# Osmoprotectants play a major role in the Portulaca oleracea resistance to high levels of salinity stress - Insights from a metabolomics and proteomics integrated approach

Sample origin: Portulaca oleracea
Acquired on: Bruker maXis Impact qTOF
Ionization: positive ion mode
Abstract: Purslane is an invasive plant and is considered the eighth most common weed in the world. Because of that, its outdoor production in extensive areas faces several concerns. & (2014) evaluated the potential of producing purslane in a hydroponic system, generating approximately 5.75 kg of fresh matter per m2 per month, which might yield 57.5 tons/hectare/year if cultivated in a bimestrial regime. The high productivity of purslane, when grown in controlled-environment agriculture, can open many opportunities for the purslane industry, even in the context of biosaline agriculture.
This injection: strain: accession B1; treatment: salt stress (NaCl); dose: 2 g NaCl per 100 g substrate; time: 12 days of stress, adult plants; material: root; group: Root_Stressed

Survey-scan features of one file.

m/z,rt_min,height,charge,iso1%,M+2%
833.586,13.97,9.6e2,-,-,-
778.568,13.97,9.4e2,-,-,-
809.578,13.98,1.2e3,-,-,-
700.842,13.98,9.6e2,-,-,-
300.930,13.98,9.0e2,-,-,-
664.465,13.98,7.6e2,-,-,-
406.330,13.98,7.2e2,-,-,-
623.118,13.98,7.1e2,-,-,-
438.379,13.98,8.2e2,-,-,-
836.273,13.98,8.0e2,-,-,-
739.203,13.99,8.5e2,-,-,-
896.641,14.00,8.2e2,-,-,-
780.556,14.02,1.1e3,2,88,-
397.272,14.02,7.4e2,-,-,-
681.161,14.02,7.2e2,-,-,-
843.727,14.03,8.1e2,-,-,-
661.579,14.03,7.4e2,-,-,-
797.245,14.03,7.9e2,-,-,-
430.913,14.04,1.2e3,-,-,-
361.027,14.04,8.7e2,-,-,-
522.598,14.04,8.6e2,-,-,-
407.336,14.04,8.2e2,-,-,-
720.188,14.04,7.6e2,-,-,-
498.524,14.05,1.2e3,-,-,-
367.113,14.05,1.1e3,-,-,-
797.913,14.05,8.2e2,-,-,-
433.332,14.06,1.1e3,-,-,-
344.228,14.06,9.6e2,-,-,-
491.838,14.07,9.8e2,-,-,-
863.650,14.08,9.0e2,-,-,-
684.202,14.08,8.6e2,-,-,-
817.608,14.08,9.6e2,-,-,-
838.598,14.08,9.4e2,-,-,-
894.315,14.08,8.7e2,-,-,-
983.701,14.08,8.7e2,1,67,-
836.275,14.08,8.4e2,-,-,-
797.579,14.08,7.7e2,-,-,-
700.843,14.09,1.1e3,-,-,-
816.927,14.09,1.0e3,-,-,-
378.900,14.10,1.0e3,-,-,-
719.853,14.10,9.7e2,-,-,-
954.683,14.11,8.8e2,-,-,-
623.030,14.12,1.2e3,-,-,-
1042.246,14.12,8.3e2,2,72,-
1071.267,14.12,7.3e2,-,-,-
720.526,14.13,7.8e2,-,-,-
700.507,14.13,8.3e2,-,-,-
1012.724,14.14,7.7e2,2,105,-
623.454,14.14,7.1e2,-,-,-
816.591,14.15,8.5e2,-,-,-
913.663,14.15,8.2e2,-,-,-
868.122,14.15,7.9e2,-,-,-
1222.990,14.15,7.4e2,-,-,-
549.406,14.17,1.1e3,-,-,-
308.194,14.17,1.0e3,-,-,-
797.579,14.18,1.0e3,-,-,-
719.856,14.18,9.0e2,-,-,-
369.351,14.18,8.4e2,-,-,-
438.379,14.18,7.8e2,-,-,-
468.388,14.18,7.6e2,-,-,-
752.036,14.18,7.1e2,-,-,-
894.314,14.19,7.4e2,-,-,-
661.814,14.19,7.1e2,3,97,-
339.345,14.20,1.4e3,-,-,-
751.535,14.20,1.2e3,-,-,-
810.079,14.20,1.1e3,-,-,-
433.331,14.20,8.6e2,-,-,-
723.018,14.20,7.5e2,-,-,-
748.629,14.21,1.3e3,-,-,-
758.221,14.21,1.0e3,3,81,-
430.913,14.22,1.0e3,-,-,-
816.926,14.22,1.0e3,-,-,-
473.828,14.22,9.7e2,-,-,-
681.637,14.22,8.1e2,-,-,-
550.628,14.23,8.3e2,-,-,-
896.639,14.23,1.0e3,2,70,-
642.801,14.23,9.3e2,-,-,-
664.464,14.23,9.2e2,-,-,-
984.205,14.24,1.0e3,-,-,-
926.162,14.24,8.8e2,-,-,-
933.009,14.25,8.3e2,-,-,-
409.383,14.27,1.3e3,-,-,-
458.264,14.27,8.0e2,-,-,-
361.027,14.28,9.5e2,-,-,-
797.914,14.28,8.9e2,-,-,-
855.619,14.28,8.0e2,-,-,-
720.190,14.29,1.0e3,-,-,-
482.405,14.29,8.6e2,-,-,-
874.969,14.29,7.7e2,-,-,-
722.515,14.30,1.3e3,-,-,-
360.323,14.30,8.6e2,-,-,-
526.433,14.30,7.2e2,-,-,-
711.604,14.31,9.3e2,-,-,-
424.896,14.32,1.3e3,-,-,-
1013.225,14.32,8.5e2,-,-,-
523.865,14.33,8.4e2,-,-,-
732.655,14.33,1.0e3,-,-,-
739.205,14.33,8.6e2,-,-,-
388.255,14.34,1.0e3,-,-,-
835.940,14.34,7.1e2,-,-,-
